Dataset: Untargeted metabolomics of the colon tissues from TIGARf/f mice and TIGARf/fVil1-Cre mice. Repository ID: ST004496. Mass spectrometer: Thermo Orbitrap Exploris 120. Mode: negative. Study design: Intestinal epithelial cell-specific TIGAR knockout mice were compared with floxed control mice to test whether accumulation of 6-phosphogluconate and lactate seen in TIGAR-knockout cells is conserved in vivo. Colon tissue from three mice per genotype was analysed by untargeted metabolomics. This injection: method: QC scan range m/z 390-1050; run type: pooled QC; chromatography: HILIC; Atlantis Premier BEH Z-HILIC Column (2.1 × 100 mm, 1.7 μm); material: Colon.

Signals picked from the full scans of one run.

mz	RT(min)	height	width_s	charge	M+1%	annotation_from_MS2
650.980	5.69	7.1e4	21	-	-
839.030	5.69	7.1e4	3	-	-
513.993	5.69	6.6e4	3	-	-
429.015	5.69	6.2e4	3	-	-
678.000	5.69	6.0e4	3	-	-
428.026	5.71	9.2e4	3	1	11
613.140	5.74	3.2e5	2	1	24
424.898	5.74	1.0e5	5	-	-
506.902	5.74	9.9e4	5	1	9
484.836	5.74	7.1e4	4	-	-
635.122	5.74	6.1e4	2	1	28
588.905	5.74	6.8e4	5	-	-
550.949	5.76	1.1e5	21	1	12
446.964	5.76	1.1e5	7	1	10
468.946	5.76	8.6e4	8	-	-
528.967	5.76	8.3e4	7	-	-
565.048	5.77	8.3e5	3	1	17
587.030	5.77	2.5e5	3	1	19
632.952	5.77	1.0e5	23	1	15
706.989	5.77	9.7e4	2	1	20
691.016	5.77	8.7e4	3	1	21
609.014	5.77	6.6e4	3	-	-
773.018	5.77	6.4e4	3	-	-
500.001	5.80	1.0e5	3	-	-
417.998	5.80	9.2e4	2	-	-
582.005	5.80	7.9e4	3	-	-
664.008	5.80	6.0e4	3	-	-
426.022	5.83	1.8e5	9	-	-
408.002	5.83	1.4e5	3	1	9
490.006	5.83	1.1e5	3	1	12
572.009	5.83	9.7e4	3	1	13
654.012	5.83	8.0e4	3	1	17
736.016	5.83	5.9e4	3	1	17
445.053	5.85	3.3e5	3	1	12
467.035	5.85	8.6e4	3	-	-
714.955	5.92	7.2e4	42	-	-
551.032	5.93	1.5e5	17	1	18
469.029	5.93	1.4e5	17	1	15
821.003	5.93	8.8e4	16	1	23
554.007	5.93	6.3e4	17	-	-
739.000	5.94	1.5e5	16	1	20
472.003	5.94	6.2e4	16	1	12
633.036	5.95	1.3e5	16	1	20
672.972	5.96	9.0e4	16	1	18
656.997	5.97	2.0e5	17	1	17
754.976	5.97	7.3e4	16	-	-
402.994	6.01	9.4e4	7	1	10
592.074	6.03	6.9e4	5	1	17
674.077	6.03	6.0e4	5	1	17
610.961	6.12	1.0e5	6	1	17
528.957	6.12	1.0e5	5	1	16
446.954	6.12	8.9e4	5	1	16
588.075	6.14	1.4e5	3	1	21
754.975	6.30	6.3e4	27	-	-
505.988	6.35	1.6e6	7	1	12
735.940	6.35	1.6e5	7	1	20
634.929	6.35	8.3e4	7	-	-
729.927	6.35	6.5e4	7	1	45
991.691	6.35	6.2e4	56	-	-
527.971	6.36	5.6e5	7	1	11
549.953	6.36	3.9e5	7	1	17
631.956	6.36	2.3e5	7	1	28
713.958	6.36	1.6e5	7	1	36
426.022	6.36	1.4e5	6	-	-
587.979	6.36	1.2e5	7	1	26
817.943	6.36	9.1e4	8	1	24
653.936	6.36	8.8e4	6	1	19
625.938	6.36	6.0e4	7	-	-
395.087	6.38	6.3e4	5	1	13
742.068	6.43	1.2e5	4	1	27
620.020	6.44	9.0e4	4	1	16
764.050	6.44	5.9e4	4	1	28
991.491	6.56	7.2e4	52	-	-
689.046	6.57	3.4e5	5	1	31
815.016	6.57	8.3e4	5	1	33
667.064	6.58	8.6e5	5	1	28
711.028	6.58	1.9e5	5	1	29
733.012	6.58	1.3e5	5	1	26
671.055	6.58	6.0e4	5	1	23
611.144	6.58	2.6e6	5	1	25
633.126	6.58	1.1e6	5	1	26
655.108	6.58	8.8e5	5	1	27
677.090	6.58	7.4e5	5	1	25
759.093	6.58	3.1e5	5	1	27
841.096	6.58	2.0e5	5	1	31
762.066	6.58	1.5e5	5	1	30
693.067	6.58	1.1e5	4	1	35
671.083	6.58	1.1e5	4	1	47
775.066	6.58	8.2e4	5	1	29
699.072	6.58	7.3e4	4	1	20
844.069	6.58	6.8e4	5	1	32
649.100	6.59	7.3e4	5	1	40
781.076	6.59	6.9e4	5	1	28
923.099	6.59	6.1e4	5	1	30
482.961	6.73	1.3e5	9	1	13
579.027	6.74	1.4e5	4	1	17	C15H21N2O18P2-
821.003	6.81	7.2e4	108	-	-
739.000	6.89	1.3e5	114	1	22
509.022	7.18	6.5e4	133	1	16
590.968	7.44	6.4e4	134	-	-
